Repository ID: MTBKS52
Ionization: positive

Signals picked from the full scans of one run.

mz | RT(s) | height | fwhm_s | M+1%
128.950 | 13 | 4.6e1 | 4 | -
112.952 | 15 | 1.5e1 | 10 | -
143.957 | 18 | 2.5e1 | 14 | -
128.949 | 22 | 4.5e1 | 12 | -
186.959 | 23 | 2.5e1 | 6 | -
143.956 | 25 | 2.5e1 | 12 | -
130.965 | 26 | 4.2e1 | 14 | -
113.964 | 32 | 4.4e1 | 13 | -
117.932 | 32 | 2.4e1 | 17 | -
143.958 | 34 | 1.7e1 | 8 | -
128.949 | 36 | 4.2e1 | 8 | -
146.165 | 41 | 3.1e1 | 7 | -
585.872 | 42 | 5.3e1 | 2 | -
855.807 | 42 | 2.4e1 | 3 | -
754.850 | 43 | 8.6e1 | 3 | -
498.898 | 43 | 8.4e1 | 4 | -
755.843 | 43 | 8.3e1 | 3 | -
584.878 | 43 | 7.4e1 | 4 | -
645.849 | 43 | 6.6e1 | 4 | -
614.875 | 43 | 6.5e1 | 4 | -
582.879 | 43 | 6.2e1 | 4 | -
680.819 | 43 | 5.9e1 | 2 | -
499.895 | 43 | 5.6e1 | 4 | -
870.828 | 43 | 5.2e1 | 4 | -
100.023 | 43 | 5.0e1 | 5 | -
727.847 | 43 | 4.8e1 | 3 | -
840.833 | 43 | 4.2e1 | 2 | -
724.852 | 43 | 3.8e1 | 3 | -
116.986 | 43 | 3.5e1 | 4 | -
442.874 | 43 | 3.5e1 | 3 | -
538.872 | 43 | 3.5e1 | 4 | -
500.892 | 43 | 3.3e1 | 3 | -
354.928 | 43 | 3.0e1 | 3 | -
606.849 | 43 | 2.9e1 | 2 | -
470.903 | 43 | 2.8e1 | 3 | -
696.867 | 43 | 2.7e1 | 4 | -
698.859 | 43 | 2.6e1 | 4 | -
422.872 | 43 | 2.6e1 | 4 | -
869.316 | 43 | 2.3e1 | 3 | -
110.259 | 43 | 2.2e1 | 4 | -
985.776 | 43 | 2.1e1 | 3 | -
105.001 | 43 | 2.1e1 | 4 | -
1099.787 | 43 | 2.1e1 | 3 | -
1097.760 | 43 | 2.1e1 | 3 | -
756.325 | 43 | 1.8e1 | 4 | -
497.900 | 43 | 7.1e1 | 4 | -
681.815 | 43 | 5.7e1 | 4 | -
752.852 | 43 | 5.5e1 | 3 | -
555.849 | 43 | 4.8e1 | 3 | -
454.879 | 43 | 4.6e1 | 4 | -
110.315 | 43 | 4.5e1 | 3 | -
683.818 | 43 | 4.5e1 | 3 | -
271.940 | 43 | 4.5e1 | 3 | -
529.873 | 43 | 4.4e1 | 4 | -
110.677 | 43 | 4.0e1 | 3 | -
222.905 | 43 | 3.2e1 | 4 | -
149.949 | 43 | 3.0e1 | 4 | -
873.785 | 43 | 2.3e1 | 4 | -
813.827 | 43 | 1.9e1 | 3 | -
368.870 | 43 | 1.7e1 | 3 | -
741.841 | 43 | 1.6e1 | 4 | -
386.914 | 44 | 8.0e1 | 4 | -
263.932 | 44 | 6.5e1 | 4 | -
684.832 | 44 | 4.0e1 | 3 | -
132.999 | 44 | 3.2e1 | 4 | -
115.987 | 44 | 2.8e1 | 3 | -
156.011 | 44 | 2.1e1 | 5 | -
753.846 | 44 | 6.6e1 | 4 | -
218.980 | 45 | 1.6e1 | 4 | -
1148.370 | 48 | 6.2e1 | 3 | -
582.677 | 50 | 7.8e1 | 2 | -
187.027 | 50 | 6.1e1 | 3 | -
448.755 | 50 | 3.6e1 | 3 | -
120.064 | 51 | 5.3e1 | 7 | -
149.062 | 51 | 7.6e1 | 3 | -
131.052 | 51 | 6.7e1 | 4 | -
247.052 | 51 | 3.4e1 | 3 | -
287.116 | 51 | 2.3e1 | 2 | -
176.887 | 52 | 3.8e1 | 3 | -
118.085 | 52 | 3.5e1 | 2 | -
203.055 | 52 | 3.3e1 | 4 | -
343.082 | 53 | 3.5e1 | 3 | -
1189.423 | 55 | 4.7e1 | 3 | -
204.085 | 55 | 4.6e1 | 4 | -
225.010 | 55 | 2.5e1 | 4 | -
1408.397 | 56 | 8.7e1 | 4 | -
441.092 | 56 | 8.5e1 | 3 | -
484.110 | 56 | 8.0e1 | 3 | -
448.161 | 56 | 5.4e1 | 3 | -
157.011 | 56 | 3.5e1 | 4 | -
175.108 | 56 | 3.4e1 | 5 | -
115.037 | 56 | 3.3e1 | 5 | -
1579.457 | 56 | 6.3e1 | 3 | -
708.201 | 56 | 4.9e1 | 3 | -
696.707 | 56 | 4.4e1 | 2 | -
451.039 | 56 | 3.7e1 | 2 | -
738.147 | 57 | 7.7e1 | 5 | -
739.153 | 57 | 6.2e1 | 4 | -
525.654 | 57 | 3.3e1 | 3 | -
133.057 | 57 | 3.1e1 | 8 | -
797.122 | 57 | 8.4e1 | 9 | -
265.016 | 57 | 6.7e1 | 4 | -
134.042 | 57 | 5.4e1 | 16 | -
229.153 | 58 | 5.6e1 | 3 | -
967.176 | 58 | 2.6e1 | 4 | -
169.010 | 59 | 8.1e1 | 3 | -
569.111 | 59 | 5.2e1 | 3 | -
1241.182 | 59 | 3.2e1 | 4 | -
499.112 | 59 | 2.2e1 | 4 | -
626.067 | 59 | 2.2e1 | 4 | -
927.221 | 59 | 1.8e1 | 3 | -
758.988 | 59 | 3.7e1 | 3 | -
1101.095 | 59 | 3.6e1 | 3 | -
120.060 | 59 | 2.7e1 | 3 | -
174.893 | 60 | 3.4e1 | 5 | -
282.943 | 60 | 3.2e1 | 4 | -
1337.166 | 60 | 2.0e1 | 5 | -
1239.165 | 60 | 6.2e1 | 7 | -
897.064 | 60 | 4.1e1 | 6 | -
652.921 | 60 | 2.4e1 | 3 | -
384.075 | 61 | 7.5e1 | 6 | -
860.102 | 61 | 5.1e1 | 9 | -
1185.223 | 61 | 2.1e1 | 6 | -
1315.149 | 61 | 1.6e1 | 5 | -
843.145 | 61 | 3.3e1 | 4 | -
1032.999 | 61 | 2.3e1 | 3 | -
707.202 | 62 | 3.7e1 | 3 | -
495.015 | 62 | 3.3e1 | 6 | -
1241.139 | 62 | 1.7e1 | 5 | -
432.162 | 62 | 1.6e1 | 5 | -
1139.206 | 62 | 2.4e1 | 4 | -
837.120 | 63 | 5.4e1 | 8 | -
463.061 | 63 | 3.3e1 | 6 | -
874.077 | 63 | 2.4e1 | 5 | -
1065.297 | 63 | 2.3e1 | 4 | -
414.053 | 63 | 1.6e1 | 5 | -
476.156 | 64 | 5.5e1 | 5 | -
105.110 | 64 | 1.9e1 | 7 | -
807.180 | 64 | 1.9e1 | 5 | -
576.092 | 64 | 2.5e1 | 8 | -
495.009 | 65 | 4.1e1 | 3 | -
265.016 | 65 | 3.6e1 | 6 | -
145.052 | 65 | 2.3e1 | 5 | -
348.073 | 65 | 2.2e1 | 4 | -
366.096 | 66 | 1.8e1 | 3 | -
102.054 | 67 | 2.1e1 | 9 | -
385.094 | 67 | 1.5e1 | 6 | -
247.044 | 67 | 3.7e1 | 10 | -
275.987 | 68 | 3.3e1 | 5 | -
261.038 | 68 | 3.1e1 | 5 | -
104.071 | 68 | 1.6e1 | 4 | -
230.986 | 71 | 3.1e1 | 5 | -
837.120 | 71 | 1.6e1 | 4 | -
247.038 | 72 | 3.3e1 | 9 | -
277.026 | 73 | 5.3e1 | 6 | -
138.054 | 73 | 1.5e1 | 5 | -
325.043 | 73 | 7.2e1 | 5 | -
348.070 | 73 | 1.7e1 | 3 | -
396.030 | 74 | 5.4e1 | 9 | -
476.146 | 74 | 2.0e1 | 6 | -
362.994 | 74 | 5.1e1 | 4 | -
141.956 | 74 | 2.2e1 | 6 | -
145.047 | 74 | 1.8e1 | 4 | -
189.035 | 75 | 1.8e1 | 7 | -
242.988 | 75 | 3.2e1 | 5 | -
158.957 | 76 | 1.8e1 | 4 | -
589.056 | 76 | 2.3e1 | 9 | -
489.183 | 76 | 2.2e1 | 3 | -
129.017 | 77 | 3.8e1 | 9 | -
134.041 | 77 | 2.1e1 | 6 | -
275.987 | 77 | 4.2e1 | 7 | -
837.090 | 77 | 1.8e1 | 8 | -
277.099 | 78 | 7.6e1 | 4 | -
305.135 | 78 | 1.7e1 | 6 | -
514.115 | 78 | 7.0e1 | 3 | -
460.199 | 78 | 6.2e1 | 5 | -
143.031 | 79 | 1.7e1 | 19 | -
279.032 | 79 | 2.1e1 | 3 | -
461.208 | 79 | 1.9e1 | 4 | -
217.126 | 80 | 8.5e1 | 2 | -
130.089 | 80 | 2.1e1 | 4 | -
124.037 | 80 | 5.3e1 | 3 | -
136.059 | 81 | 6.2e1 | 4 | -
152.054 | 81 | 3.0e1 | 4 | -
166.998 | 81 | 2.8e1 | 4 | -
189.039 | 82 | 3.2e1 | 11 | -
157.012 | 82 | 3.7e1 | 20 | -
134.044 | 83 | 1.9e1 | 3 | -
113.962 | 84 | 1.6e1 | 8 | -
275.989 | 84 | 2.1e1 | 4 | -
189.035 | 85 | 2.3e1 | 9 | -
492.175 | 85 | 1.7e1 | 5 | -
134.038 | 86 | 1.8e1 | 4 | -
589.054 | 86 | 1.6e1 | 6 | -
383.081 | 86 | 1.6e1 | 3 | -
104.050 | 87 | 3.3e1 | 3 | -
277.025 | 89 | 7.3e1 | 5 | -
147.075 | 89 | 2.3e1 | 5 | -
542.061 | 89 | 1.9e1 | 4 | -
320.140 | 89 | 6.5e1 | 4 | -
